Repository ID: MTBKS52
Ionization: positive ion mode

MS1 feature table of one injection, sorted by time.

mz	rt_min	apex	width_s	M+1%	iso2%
102.093	11.25	9.1e0	3	-	-
497.317	11.26	3.5e1	9	-	-
156.991	11.26	1.4e1	6	-	-
461.177	11.26	1.0e1	3	-	-
111.521	11.27	3.7e1	19	-	-
115.969	11.27	2.5e1	5	-	-
569.235	11.27	1.4e1	5	-	-
144.984	11.27	8.3e0	5	-	-
300.983	11.28	1.5e1	4	-	-
165.985	11.28	1.2e1	10	-	-
101.010	11.28	9.1e0	7	-	-
154.996	11.29	2.8e1	10	-	-
560.185	11.29	2.8e1	6	-	-
470.251	11.29	2.2e1	5	-	-
577.212	11.29	1.5e1	3	-	-
523.294	11.30	5.2e1	6	-	-
259.212	11.30	1.6e1	3	-	-
101.506	11.30	8.1e0	5	-	-
533.213	11.30	8.1e0	7	-	-
178.995	11.30	6.1e0	5	-	-
114.016	11.30	5.1e0	6	-	-
489.266	11.31	2.7e1	8	-	-
169.982	11.31	1.6e1	9	-	-
145.955	11.31	1.2e1	4	-	-
507.275	11.33	3.6e1	7	-	-
182.972	11.33	2.6e1	3	-	-
983.561	11.33	1.7e1	3	-	-
488.251	11.34	3.0e1	12	-	-
471.155	11.34	2.7e1	3	-	-
460.291	11.35	1.9e1	5	-	-
413.203	11.35	9.1e0	3	-	-
336.266	11.36	3.5e1	16	-	-
275.202	11.36	1.3e1	6	-	-
138.976	11.36	9.4e0	4	-	-
561.182	11.36	2.1e1	4	-	-
577.216	11.36	1.5e1	10	-	-
259.216	11.36	1.3e1	5	-	-
534.205	11.36	1.0e1	6	-	-
171.997	11.36	8.1e0	5	-	-
542.320	11.37	1.7e1	3	-	-
101.071	11.37	1.3e1	3	-	-
638.223	11.37	1.1e1	4	-	-
184.988	11.38	4.5e1	13	-	-
337.271	11.39	4.2e1	6	-	-
452.242	11.39	3.7e1	5	-	-
288.632	11.39	2.8e1	9	-	-
558.180	11.39	2.8e1	4	-	-
471.168	11.39	2.8e1	3	-	-
140.996	11.39	2.5e1	9	-	-
229.045	11.39	1.1e1	3	-	-
637.202	11.40	2.6e1	9	-	-
112.516	11.40	1.6e1	8	-	-
159.967	11.40	1.1e1	4	-	-
287.132	11.41	1.6e1	11	-	-
278.623	11.41	1.5e1	7	-	-
254.921	11.41	7.1e0	4	-	-
632.205	11.42	2.8e1	3	-	-
145.957	11.42	2.0e1	4	-	-
470.240	11.42	1.7e1	7	-	-
635.203	11.42	4.1e1	7	-	-
117.963	11.42	1.2e1	5	-	-
101.508	11.42	1.0e1	8	-	-
997.680	11.42	7.1e0	3	-	-
338.281	11.43	1.8e1	4	-	-
113.014	11.43	1.8e1	6	-	-
598.317	11.43	1.3e1	3	-	-
187.963	11.43	7.1e0	4	-	-
452.249	11.44	4.2e1	7	-	-
287.634	11.44	3.1e1	10	-	-
532.358	11.44	2.3e1	3	-	-
633.203	11.45	4.0e1	3	-	-
619.269	11.45	3.2e1	7	-	-
547.361	11.45	1.0e1	5	-	-
261.226	11.46	4.4e1	13	16	-
545.786	11.46	1.3e1	3	-	-
539.745	11.46	1.0e1	8	-	-
982.539	11.46	9.1e0	4	-	-
183.977	11.47	8.1e0	4	-	-
491.178	11.47	5.1e0	4	-	-
505.270	11.47	2.4e1	4	-	-
515.338	11.47	1.4e1	2	-	-
498.313	11.47	1.3e1	4	-	-
201.005	11.47	1.1e1	7	-	-
293.214	11.47	7.1e0	5	-	-
597.303	11.49	4.2e1	6	-	-
354.279	11.50	4.1e1	5	-	-
617.253	11.50	1.6e1	3	-	-
159.966	11.50	1.4e1	4	-	-
575.243	11.50	1.0e1	6	-	-
423.304	11.50	4.5e0	3	-	-
241.889	11.51	5.2e1	5	-	-
287.123	11.51	1.3e1	3	-	-
302.978	11.52	7.1e0	10	-	-
559.181	11.53	1.8e1	6	-	-
523.293	11.53	5.2e1	14	-	-
460.291	11.54	1.6e1	3	-	-
223.991	11.54	1.4e1	8	-	-
635.221	11.55	2.2e1	4	-	-
529.255	11.56	1.5e1	15	-	-
144.984	11.56	1.0e1	3	-	-
138.972	11.56	9.1e0	5	-	-
188.973	11.56	5.9e0	5	-	-
469.234	11.57	4.3e1	5	-	-
182.978	11.57	3.7e1	3	-	-
309.034	11.57	9.6e0	7	-	-
101.511	11.57	8.1e0	3	-	-
117.955	11.57	7.9e0	2	-	-
572.271	11.57	5.1e0	3	-	-
139.989	11.58	4.9e1	30	-	-
130.970	11.58	3.2e1	37	-	-
452.246	11.58	2.9e1	8	-	-
563.183	11.58	1.5e1	5	-	-
223.995	11.58	1.3e1	3	-	-
145.950	11.59	1.7e1	5	-	-
100.955	11.59	5.1e0	6	-	-
143.963	11.60	3.6e1	17	-	-
140.995	11.60	2.5e1	10	-	-
100.013	11.60	1.2e1	14	-	-
573.242	11.60	1.1e1	4	-	-
286.636	11.60	5.1e0	5	-	-
538.302	11.61	1.4e1	7	-	-
158.002	11.61	1.2e1	10	-	-
245.874	11.61	8.1e0	4	-	-
354.282	11.62	3.3e1	8	-	-
488.245	11.62	2.6e1	3	-	-
560.177	11.62	8.1e0	5	-	-
128.955	11.63	3.6e1	24	-	-
287.638	11.63	2.0e1	4	-	-
156.990	11.64	1.6e1	5	-	-
262.227	11.64	1.0e1	5	-	-
117.962	11.64	7.1e0	5	-	-
101.010	11.64	6.1e0	3	-	-
533.357	11.64	6.1e0	4	-	-
166.993	11.64	8.1e0	7	-	-
171.992	11.65	5.9e0	4	-	-
454.296	11.66	2.4e1	7	-	-
471.146	11.66	1.7e1	3	-	-
142.968	11.66	8.1e0	5	-	-
178.994	11.66	7.1e0	2	-	-
186.960	11.67	3.9e1	9	-	-
241.889	11.67	3.5e1	4	-	-
111.983	11.67	1.5e1	15	-	-
303.893	11.67	1.1e1	3	-	-
288.145	11.67	7.1e0	4	-	-
128.957	11.68	3.5e1	4	-	-
507.279	11.68	3.5e1	10	-	-
532.350	11.68	1.7e1	9	-	-
117.957	11.68	1.1e1	3	-	-
224.993	11.68	6.1e0	6	-	-
489.258	11.69	4.7e1	6	-	-
619.267	11.69	1.5e1	3	-	-
280.236	11.70	1.6e1	11	-	-
115.968	11.73	2.5e1	12	-	-
354.278	11.73	1.9e1	6	-	-
169.979	11.73	1.0e1	4	-	-
288.640	11.73	9.1e0	5	-	-
101.511	11.73	8.1e0	4	-	-
508.246	11.73	6.1e0	6	-	-
139.033	11.73	5.1e0	5	-	-
163.991	11.74	1.0e1	9	-	-
240.898	11.74	5.1e0	4	-	-
498.389	11.75	1.1e1	7	-	-
241.886	11.75	4.3e1	14	-	-
113.013	11.75	1.7e1	10	-	-
100.013	11.75	1.5e1	5	-	-
114.973	11.75	9.5e0	4	-	-
128.954	11.76	3.0e1	5	-	-
101.008	11.76	5.1e0	3	-	-
184.988	11.77	5.0e1	16	-	-
154.993	11.77	3.0e1	5	-	-
433.247	11.77	2.2e1	6	-	-
338.279	11.78	1.6e1	2	-	-
309.206	11.78	8.1e0	3	-	-
140.959	11.79	1.7e1	8	-	-
117.963	11.79	9.1e0	6	-	-
336.261	11.80	1.9e1	3	-	-
167.977	11.80	6.1e0	4	-	-
101.508	11.80	6.1e0	4	-	-
337.280	11.80	5.0e1	3	-	-
110.525	11.80	1.0e1	6	-	-
111.521	11.81	3.7e1	19	-	-
617.477	11.81	7.1e0	8	-	-
182.968	11.82	3.3e1	3	-	-
465.259	11.82	6.1e0	5	-	-
128.955	11.83	3.3e1	21	-	-
616.484	11.83	1.6e1	6	-	-
117.955	11.83	1.2e1	4	-	-
496.341	11.84	4.7e1	5	-	-
243.894	11.84	1.8e1	10	-	-
125.970	11.84	1.7e1	6	-	-
159.955	11.84	9.4e0	5	-	-
102.131	11.84	6.1e0	4	-	-
572.442	11.85	3.6e1	2	-	-
140.996	11.85	2.3e1	13	-	-
142.989	11.86	1.6e1	4	-	-
242.889	11.86	1.0e1	4	-	-
115.967	11.87	2.7e1	5	-	-
577.400	11.87	1.6e1	3	-	-
195.992	11.87	1.0e1	4	-	-
478.285	11.87	7.7e0	7	-	-
524.291	11.87	6.1e0	2	-	-
498.404	11.88	4.2e1	5	-	-
533.371	11.88	2.2e1	4	-	-
110.521	11.88	9.1e0	8	-	-
487.161	11.88	7.5e0	4	-	-
433.241	11.89	3.3e1	13	-	-
100.015	11.89	1.4e1	10	-	-
580.284	11.89	1.0e1	7	-	-
101.068	11.89	6.4e0	6	-	-
467.366	11.91	3.0e1	3	-	-
145.959	11.91	1.7e1	7	-	-
556.438	11.91	7.1e0	4	-	-
653.222	11.91	5.1e0	4	-	-
111.524	11.91	4.0e1	6	-	-
112.961	11.92	1.4e1	4	-	-
101.508	11.92	8.1e0	5	-	-
199.992	11.92	7.1e0	4	-	-
138.980	11.93	1.2e1	3	-	-
555.411	11.93	7.1e0	8	-	-
140.952	11.94	1.5e1	5	-	-
586.458	11.94	1.1e1	4	-	-
114.972	11.94	8.9e0	4	-	-
114.019	11.95	5.1e0	5	-	-
184.988	11.96	5.0e1	3	-	-
358.266	11.96	2.9e1	7	-	-
143.962	11.97	3.2e1	4	-	-
542.425	11.97	2.1e1	6	-	-
101.505	11.97	1.1e1	7	-	-
460.352	11.97	7.1e0	5	-	-
371.284	11.99	2.7e1	7	-	-
503.363	11.99	1.4e1	5	-	-
352.310	12.00	2.8e1	10	-	-
489.263	12.00	2.3e1	5	-	-
223.995	12.00	2.0e1	5	-	-
140.959	12.00	1.8e1	5	-	-
529.410	12.00	1.3e1	5	-	-
101.074	12.00	8.1e0	5	-	-
411.359	12.01	2.8e1	8	-	-
393.325	12.01	2.8e1	4	-	-
124.960	12.01	7.1e0	5	-	-
291.260	12.02	3.5e1	5	-	-
468.386	12.02	2.8e1	5	-	-
108.962	12.02	6.1e0	8	-	-
327.257	12.02	1.9e1	3	-	-
436.286	12.02	9.1e0	2	-	-
621.432	12.02	6.1e0	6	-	-
577.402	12.03	1.0e1	5	-	-
459.331	12.04	3.2e1	4	-	-
597.311	12.04	1.8e1	5	-	-
336.286	12.05	4.5e1	3	-	-
467.359	12.06	2.0e1	3	-	-
533.377	12.06	1.5e1	6	-	-
572.443	12.08	2.0e1	10	-	-
140.954	12.08	1.8e1	5	-	-
159.969	12.08	1.2e1	3	-	-
143.961	12.08	4.0e1	12	-	-
433.244	12.08	3.3e1	4	-	-
490.330	12.08	1.0e1	4	-	-
102.094	12.08	6.1e0	6	-	-
184.991	12.09	4.8e1	6	-	-
140.999	12.09	3.7e1	11	-	-
598.293	12.10	1.1e1	4	-	-
459.339	12.11	2.8e1	8	-	-
223.993	12.11	2.2e1	6	-	-
100.015	12.11	1.5e1	4	-	-
586.448	12.11	1.0e1	3	-	-
126.966	12.11	9.1e0	7	-	-
314.254	12.11	9.1e0	6	-	-
182.970	12.12	4.5e1	9	-	-
115.965	12.12	2.8e1	8	-	-
352.312	12.12	2.0e1	5	-	-
542.435	12.12	1.5e1	6	-	-
580.316	12.13	1.9e1	5	-	-
178.996	12.13	8.1e0	3	-	-
380.337	12.13	5.0e1	13	-	-
112.964	12.13	1.3e1	4	-	-
240.106	12.13	1.3e1	5	-	-
529.431	12.14	1.4e1	5	-	-
149.963	12.14	8.1e0	5	-	-
171.989	12.14	7.1e0	3	-	-
243.888	12.15	2.2e1	6	-	-
397.341	12.15	1.5e1	9	-	-
196.001	12.15	8.6e0	6	-	-
434.247	12.15	8.1e0	3	-	-
349.300	12.16	4.3e1	7	-	-
489.351	12.16	3.5e1	10	-	-
115.968	12.16	3.1e1	7	-	-
485.391	12.16	1.9e1	5	-	-
142.992	12.16	1.4e1	5	-	-
596.283	12.16	7.1e0	5	-	-
282.919	12.17	1.2e1	3	-	-
125.970	12.17	9.3e0	4	-	-
153.991	12.17	7.6e0	4	-	-
109.523	12.17	5.1e0	5	-	-
313.242	12.18	2.5e1	8	-	-
261.233	12.18	1.0e1	4	-	-
379.309	12.19	5.2e1	6	-	-
322.300	12.19	1.5e1	5	-	-
402.302	12.19	2.7e1	7	-	-
112.519	12.20	2.5e1	36	-	-
595.271	12.20	7.3e0	4	-	-
306.286	12.20	5.9e0	5	-	-
372.286	12.21	9.8e0	5	-	-
101.012	12.21	9.1e0	10	-	-
349.303	12.22	3.2e1	3	-	-
114.015	12.22	7.3e0	8	-	-
286.912	12.22	7.1e0	6	-	-
415.310	12.23	4.5e1	7	-	-
433.246	12.23	2.5e1	9	-	-
327.252	12.23	1.9e1	3	-	-
297.141	12.23	1.1e1	6	-	-
195.993	12.23	1.0e1	2	-	-
620.450	12.23	6.1e0	3	-	-
113.016	12.24	2.7e1	3	-	-
158.007	12.24	1.2e1	5	-	-
241.889	12.24	3.7e1	5	-	-
130.967	12.24	2.4e1	11	-	-
371.277	12.25	4.1e1	4	-	-
130.971	12.25	2.7e1	14	-	-
142.991	12.26	1.4e1	4	-	-
489.149	12.26	8.1e0	4	-	-
455.296	12.27	3.3e1	8	-	-
143.964	12.28	3.5e1	7	-	-
579.297	12.28	3.2e1	5	-	-
277.190	12.28	2.3e1	5	-	-
182.974	12.30	4.7e1	8	-	-
243.889	12.30	2.6e1	6	-	-
256.923	12.30	1.2e1	3	-	-
169.985	12.31	8.1e0	3	-	-
537.339	12.31	7.1e0	4	-	-
165.991	12.33	2.9e1	12	-	-
115.967	12.33	2.3e1	3	-	-
140.958	12.33	1.7e1	4	-	-
644.485	12.33	6.1e0	5	-	-
213.896	12.34	6.1e0	4	-	-
327.258	12.35	1.0e1	4	-	-
108.965	12.35	9.1e0	4	-	-
303.880	12.35	7.3e0	5	-	-
102.509	12.35	5.1e0	4	-	-
137.968	12.35	1.5e1	4	-	-
561.402	12.36	1.3e1	5	-	-
125.967	12.36	1.1e1	5	-	-
110.523	12.36	9.1e0	4	-	-
284.914	12.38	1.7e1	7	-	-
258.895	12.38	1.7e1	4	-	-
124.956	12.38	9.1e0	4	-	-
143.963	12.39	4.9e1	7	-	-
117.961	12.39	1.9e1	7	-	-
239.902	12.39	8.1e0	5	-	-
433.238	12.40	2.1e1	6	-	-
130.970	12.41	2.4e1	9	-	-
154.966	12.41	2.1e1	7	-	-
154.980	12.42	4.4e1	5	-	-
101.070	12.42	1.1e1	4	-	-
160.980	12.42	7.1e0	5	-	-
149.992	12.43	1.0e1	6	-	-
102.509	12.44	4.3e0	3	-	-
241.890	12.46	4.5e1	14	-	-
142.992	12.46	1.9e1	7	-	-
256.916	12.46	1.3e1	4	-	-
556.438	12.46	1.9e1	6	-	-
165.989	12.47	3.4e1	26	-	-
125.963	12.47	1.1e1	4	-	-
605.425	12.47	8.1e0	4	-	-
583.447	12.47	6.1e0	5	-	-
143.965	12.48	4.6e1	5	-	-
138.975	12.48	1.0e1	5	-	-
155.971	12.48	6.6e0	4	-	-
223.989	12.50	3.0e1	18	-	-
480.301	12.51	2.7e1	4	-	-
149.984	12.51	1.7e1	4	-	-
561.391	12.51	1.2e1	3	-	-
101.511	12.51	1.1e1	7	-	-
201.011	12.51	9.1e0	4	-	-
473.353	12.52	3.3e1	4	-	-
199.987	12.52	5.1e0	4	-	-
117.963	12.53	1.3e1	3	-	-
182.971	12.54	5.0e1	5	-	-
371.276	12.54	7.8e0	4	-	-
512.425	12.55	3.4e1	7	-	-
125.969	12.55	1.4e1	4	-	-
142.995	12.55	1.4e1	4	-	-
245.886	12.55	1.2e1	4	-	-
526.447	12.55	9.1e0	6	-	-
101.011	12.55	8.9e0	11	-	-
114.018	12.55	6.1e0	8	-	-
117.960	12.57	1.4e1	7	-	-
433.258	12.57	9.1e0	4	-	-
109.027	12.57	6.1e0	6	-	-
451.373	12.57	2.0e1	7	-	-
112.965	12.57	1.0e1	4	-	-
149.027	12.58	2.2e1	12	-	-
154.975	12.59	4.2e1	2	-	-
469.386	12.59	1.3e1	6	-	-
108.973	12.59	5.4e0	6	-	-
473.345	12.60	3.7e1	7	-	-
556.437	12.60	1.8e1	5	-	-
468.402	12.61	3.4e1	5	-	-
111.980	12.61	1.4e1	5	-	-
243.888	12.62	3.3e1	4	-	-
